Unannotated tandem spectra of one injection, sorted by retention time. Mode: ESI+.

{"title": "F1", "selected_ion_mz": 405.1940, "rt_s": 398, "ms2": [[114.091, 47], [120.075, 28], [130.049, 33], [207.106, 30], [224.078, 34], [239.044, 44], [240.051, 42], [249.128, 37], [292.171, 31], [305.140, 31], [317.209, 55], [331.188, 30], [332.153, 34], [347.178, 47], [347.194, 47], [348.263, 31], [348.681, 32], [387.196, 31], [387.211, 49], [387.301, 29], [388.306, 38], [405.193, 100]]}

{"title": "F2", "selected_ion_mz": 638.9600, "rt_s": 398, "ms2": [[155.008, 49], [199.109, 57], [296.240, 43], [341.248, 31], [367.222, 34], [405.165, 32], [409.334, 36], [432.281, 40], [482.379, 44], [485.376, 36], [488.256, 54], [489.295, 36], [490.883, 59], [492.279, 31], [502.286, 32], [507.189, 67], [509.884, 37], [557.738, 48], [573.419, 43], [621.315, 50], [629.994, 100], [638.952, 66]]}

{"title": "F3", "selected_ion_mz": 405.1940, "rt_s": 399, "ms2": [[107.089, 52], [109.105, 46], [166.127, 77], [187.110, 39], [211.051, 34], [224.136, 27], [239.131, 64], [255.238, 25], [261.152, 28], [277.147, 100], [294.250, 28], [299.206, 45], [307.161, 34], [317.174, 54], [317.199, 28], [319.211, 36], [326.150, 33], [347.133, 31], [347.185, 35], [372.103, 31], [387.222, 52], [388.329, 29]]}

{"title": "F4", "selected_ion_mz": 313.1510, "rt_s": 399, "ms2": [[95.089, 5], [112.118, 5], [116.063, 7], [129.070, 7], [131.085, 11], [133.109, 8], [143.093, 10], [145.070, 6], [151.097, 6], [157.100, 9], [159.080, 100], [159.092, 27], [160.080, 5], [160.092, 10], [161.104, 7], [169.110, 4], [185.101, 16], [213.137, 4], [231.087, 6], [249.171, 5], [252.147, 6], [252.163, 13]]}

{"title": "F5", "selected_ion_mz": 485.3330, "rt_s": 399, "ms2": [[72.084, 10], [83.086, 7], [160.075, 14], [166.127, 24], [241.097, 9], [247.105, 10], [259.087, 7], [265.227, 7], [265.241, 7], [266.212, 100], [266.224, 31], [267.213, 10], [283.239, 61], [284.220, 46], [284.240, 10], [301.251, 13], [302.249, 9], [350.750, 8], [357.778, 12], [380.165, 9], [384.191, 9], [485.332, 7]]}

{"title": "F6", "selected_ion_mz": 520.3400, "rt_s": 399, "ms2": [[85.017, 61], [114.091, 100], [137.099, 56], [145.018, 64], [149.027, 92], [172.043, 67], [181.148, 59], [212.079, 72], [214.207, 76], [256.117, 71], [264.175, 53], [279.143, 72], [311.079, 57], [337.174, 63], [339.206, 52], [359.227, 71], [408.313, 53], [428.730, 52], [461.240, 92], [463.271, 84], [465.207, 52], [469.316, 81]]}

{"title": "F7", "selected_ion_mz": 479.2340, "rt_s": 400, "ms2": [[83.084, 29], [100.114, 30], [112.112, 65], [114.101, 36], [130.050, 33], [135.080, 55], [170.117, 48], [184.174, 45], [207.065, 94], [228.154, 32], [256.160, 95], [263.140, 31], [265.109, 58], [265.119, 100], [318.124, 29], [339.230, 31], [341.214, 30], [377.228, 57], [378.155, 38], [399.205, 35], [421.223, 53], [461.209, 76]]}

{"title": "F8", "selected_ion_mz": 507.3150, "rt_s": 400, "ms2": [[94.070, 78], [112.091, 39], [172.136, 100], [265.106, 41], [288.124, 35], [335.260, 44], [342.767, 39], [368.128, 39], [378.138, 41], [393.329, 53], [397.203, 46], [404.091, 37], [413.172, 42], [419.242, 63], [433.168, 44], [436.327, 38], [447.289, 60], [461.769, 37], [489.315, 58], [489.402, 57], [490.194, 56], [498.204, 34]]}

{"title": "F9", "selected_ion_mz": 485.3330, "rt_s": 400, "ms2": [[114.094, 14], [129.071, 8], [153.082, 8], [166.118, 11], [169.135, 13], [194.133, 11], [208.184, 21], [245.192, 8], [249.151, 10], [265.225, 15], [266.212, 100], [266.233, 8], [267.213, 15], [283.239, 47], [284.228, 45], [329.127, 12], [357.775, 14], [420.674, 10], [467.351, 17], [467.370, 8], [468.257, 12], [485.336, 8]]}

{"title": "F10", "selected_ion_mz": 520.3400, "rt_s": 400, "ms2": [[99.083, 72], [160.076, 98], [166.129, 68], [175.127, 100], [234.159, 65], [323.230, 75], [341.275, 72], [349.196, 70], [375.205, 67], [386.685, 60], [404.121, 82], [414.347, 83], [423.204, 60], [447.836, 63], [462.199, 82], [462.315, 68], [463.284, 62], [476.217, 92], [479.261, 82], [485.221, 93], [504.320, 100], [505.305, 83]]}

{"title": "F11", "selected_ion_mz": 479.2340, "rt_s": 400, "ms2": [[114.089, 20], [114.100, 27], [121.088, 17], [170.115, 17], [170.122, 21], [189.060, 14], [207.067, 23], [251.128, 19], [252.123, 13], [256.155, 14], [265.111, 15], [265.141, 21], [266.917, 14], [286.077, 21], [288.164, 15], [303.190, 15], [334.276, 14], [389.222, 17], [391.202, 14], [391.245, 23], [421.019, 20], [479.231, 100]]}

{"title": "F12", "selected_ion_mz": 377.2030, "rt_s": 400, "ms2": [[123.079, 16], [130.067, 13], [137.070, 17], [141.057, 12], [157.043, 72], [157.050, 27], [160.113, 13], [179.059, 23], [179.069, 37], [259.133, 16], [260.209, 14], [264.128, 15], [277.138, 35], [278.146, 14], [279.193, 15], [289.183, 12], [290.157, 14], [296.108, 13], [333.211, 14], [338.175, 17], [342.176, 14], [377.201, 100]]}

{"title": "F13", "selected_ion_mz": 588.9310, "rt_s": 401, "ms2": [[114.094, 100], [160.077, 49], [184.073, 34], [210.177, 66], [215.074, 33], [262.216, 33], [341.247, 33], [403.334, 40], [415.289, 32], [440.352, 36], [459.901, 44], [466.885, 32], [467.870, 36], [468.909, 37], [472.794, 32], [490.421, 32], [496.759, 32], [516.422, 49], [539.203, 88], [547.261, 36], [571.355, 40], [580.300, 32]]}

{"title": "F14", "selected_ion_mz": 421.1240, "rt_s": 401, "ms2": [[134.117, 37], [149.025, 67], [189.055, 74], [207.074, 66], [253.105, 41], [265.226, 34], [277.073, 56], [277.090, 59], [281.113, 35], [281.141, 49], [292.184, 43], [292.204, 100], [304.206, 77], [305.183, 42], [321.168, 47], [333.204, 64], [339.180, 54], [363.185, 49], [364.193, 37], [381.110, 46], [403.227, 48], [403.244, 42]]}

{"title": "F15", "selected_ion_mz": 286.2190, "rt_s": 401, "ms2": [[69.071, 22], [79.055, 27], [115.084, 33], [123.084, 22], [127.054, 24], [133.102, 68], [175.133, 34], [187.147, 23], [188.151, 37], [190.121, 24], [194.130, 30], [205.045, 27], [212.137, 22], [216.181, 32], [224.078, 23], [240.137, 31], [241.133, 53], [243.015, 23], [245.110, 25], [246.148, 100], [259.090, 57], [268.094, 28]]}

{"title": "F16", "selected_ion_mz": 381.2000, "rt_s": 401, "ms2": [[83.044, 52], [97.065, 35], [139.078, 61], [163.108, 43], [163.145, 37], [169.085, 44], [197.089, 35], [208.119, 47], [225.168, 35], [229.057, 67], [264.150, 39], [264.226, 43], [265.237, 54], [281.163, 38], [283.183, 67], [299.177, 64], [319.232, 38], [327.182, 37], [340.182, 100], [340.198, 91], [364.181, 41], [381.197, 64]]}

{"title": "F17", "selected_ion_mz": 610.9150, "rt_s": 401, "ms2": [[99.049, 100], [160.082, 58], [165.100, 51], [207.141, 54], [207.150, 60], [208.139, 50], [291.114, 91], [296.273, 65], [307.186, 54], [339.135, 58], [349.228, 97], [374.147, 69], [397.317, 81], [417.007, 54], [445.285, 72], [453.205, 64], [474.283, 78], [478.306, 99], [483.243, 60], [492.330, 56], [531.196, 99], [593.479, 56]]}

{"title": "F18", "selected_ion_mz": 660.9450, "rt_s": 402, "ms2": [[95.090, 58], [237.172, 87], [322.247, 50], [360.179, 51], [391.162, 89], [391.216, 49], [427.339, 77], [448.318, 64], [536.275, 100], [540.377, 54], [546.869, 54], [552.798, 66], [557.261, 91], [575.499, 53], [576.112, 61], [579.824, 78], [587.281, 59], [622.226, 50], [625.356, 49], [639.464, 51], [644.292, 68], [652.441, 61]]}

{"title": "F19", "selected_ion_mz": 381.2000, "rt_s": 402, "ms2": [[95.084, 26], [119.090, 27], [123.083, 51], [144.048, 24], [145.053, 28], [147.116, 30], [196.176, 43], [205.072, 22], [205.137, 27], [208.144, 26], [209.095, 33], [234.879, 25], [237.109, 24], [237.120, 25], [247.103, 36], [281.101, 46], [281.168, 60], [340.178, 38], [340.194, 100], [341.198, 27], [354.167, 28], [362.955, 27]]}

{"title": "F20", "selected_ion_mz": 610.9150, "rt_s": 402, "ms2": [[99.042, 56], [147.092, 100], [198.147, 48], [208.148, 44], [227.182, 84], [262.720, 31], [292.153, 38], [294.112, 35], [306.137, 31], [370.191, 34], [404.139, 32], [414.341, 34], [446.302, 36], [451.239, 40], [497.905, 34], [510.409, 63], [527.162, 33], [529.310, 51], [530.868, 32], [567.249, 35], [593.218, 48], [596.020, 43]]}

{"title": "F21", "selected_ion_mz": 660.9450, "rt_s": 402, "ms2": [[225.152, 55], [279.180, 56], [283.244, 64], [317.131, 55], [319.099, 78], [337.145, 70], [343.249, 84], [351.140, 67], [358.123, 55], [419.805, 67], [420.228, 55], [427.203, 70], [447.344, 62], [471.566, 100], [481.168, 55], [503.297, 89], [531.266, 92], [536.648, 69], [565.603, 72], [575.893, 56], [597.383, 58], [614.648, 70]]}

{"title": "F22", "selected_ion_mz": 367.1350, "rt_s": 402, "ms2": [[97.065, 8], [109.101, 8], [113.025, 14], [135.038, 8], [151.074, 14], [155.139, 14], [163.115, 11], [190.138, 10], [208.086, 16], [211.098, 7], [221.115, 8], [267.154, 100], [267.169, 15], [268.226, 11], [285.166, 66], [286.173, 10], [307.188, 17], [320.153, 8], [336.147, 57], [349.116, 11], [349.212, 9], [350.160, 7]]}

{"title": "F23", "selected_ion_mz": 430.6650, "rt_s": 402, "ms2": [[100.113, 48], [112.053, 34], [114.089, 66], [114.096, 31], [121.098, 35], [149.027, 53], [149.036, 33], [188.917, 40], [196.174, 100], [207.066, 40], [213.205, 33], [220.185, 35], [272.101, 36], [304.202, 61], [326.291, 69], [331.216, 31], [351.130, 49], [373.199, 40], [380.236, 33], [392.300, 36], [413.203, 73], [413.243, 36]]}

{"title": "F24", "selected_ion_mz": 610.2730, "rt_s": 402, "ms2": [[99.045, 46], [147.120, 36], [160.071, 24], [165.128, 100], [165.137, 25], [207.138, 31], [207.148, 21], [208.152, 17], [265.110, 18], [294.148, 23], [376.267, 19], [398.318, 17], [411.281, 23], [444.164, 19], [453.095, 17], [453.310, 41], [456.122, 20], [480.382, 23], [593.254, 22], [593.476, 23], [594.276, 19], [610.279, 52]]}

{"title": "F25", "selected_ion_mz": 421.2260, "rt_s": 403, "ms2": [[107.088, 4], [112.118, 7], [114.091, 6], [149.102, 4], [161.083, 9], [189.058, 4], [207.064, 7], [266.229, 4], [291.164, 4], [292.044, 4], [294.159, 6], [294.204, 4], [305.247, 4], [310.247, 5], [320.125, 5], [321.169, 4], [339.184, 6], [361.154, 5], [380.257, 5], [403.182, 4], [404.175, 8], [421.222, 100]]}

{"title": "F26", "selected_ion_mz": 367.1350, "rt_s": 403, "ms2": [[123.080, 12], [138.066, 17], [177.084, 12], [189.045, 12], [196.081, 14], [207.094, 30], [211.136, 24], [220.070, 13], [223.092, 12], [235.089, 16], [241.116, 17], [263.144, 14], [267.153, 100], [285.168, 52], [305.063, 13], [322.199, 13], [327.160, 13], [336.144, 43], [336.160, 21], [349.199, 13], [350.318, 12], [367.134, 13]]}

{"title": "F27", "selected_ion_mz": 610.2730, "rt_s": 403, "ms2": [[99.047, 42], [101.067, 13], [112.117, 14], [147.121, 40], [163.108, 17], [165.126, 36], [207.062, 14], [207.139, 100], [316.181, 20], [331.105, 14], [333.177, 20], [361.213, 13], [388.138, 22], [451.258, 14], [465.380, 16], [472.868, 13], [488.409, 15], [495.143, 16], [518.347, 12], [537.330, 17], [538.892, 15], [593.225, 17]]}

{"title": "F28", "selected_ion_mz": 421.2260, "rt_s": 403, "ms2": [[109.104, 54], [111.049, 52], [120.079, 55], [139.074, 49], [160.082, 60], [165.118, 70], [171.154, 57], [213.197, 54], [227.185, 49], [235.100, 53], [275.151, 52], [277.739, 62], [292.263, 47], [300.156, 100], [305.181, 44], [317.078, 48], [321.259, 85], [333.200, 81], [339.175, 45], [359.179, 58], [380.170, 45], [403.233, 44]]}

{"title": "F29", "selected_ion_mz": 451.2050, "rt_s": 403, "ms2": [[100.116, 36], [114.088, 34], [122.104, 38], [160.076, 45], [160.085, 40], [214.208, 52], [237.116, 37], [243.111, 37], [255.114, 56], [316.829, 36], [346.160, 40], [350.210, 42], [363.211, 42], [383.759, 34], [390.127, 100], [391.286, 43], [393.182, 42], [393.221, 44], [408.251, 43], [411.147, 39], [434.317, 34], [436.230, 53]]}

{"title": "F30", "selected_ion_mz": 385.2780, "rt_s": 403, "ms2": [[88.115, 10], [88.121, 19], [96.083, 10], [114.093, 100], [119.083, 11], [138.126, 23], [138.137, 34], [166.124, 94], [184.172, 16], [220.981, 11], [226.218, 10], [239.159, 10], [256.119, 9], [257.105, 11], [260.090, 14], [264.154, 14], [279.203, 15], [295.093, 10], [304.205, 12], [321.022, 15], [328.158, 10], [385.283, 10]]}

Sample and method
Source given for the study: cover crops
Preparation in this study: Root exudates analyzed by UPLC coupled to Xevo G2-XS Q-TOF mass spectrometer in fast DDA mode.
This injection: material: root exudate
Data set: CoverCrop RootExudates LCMS/MS DDA
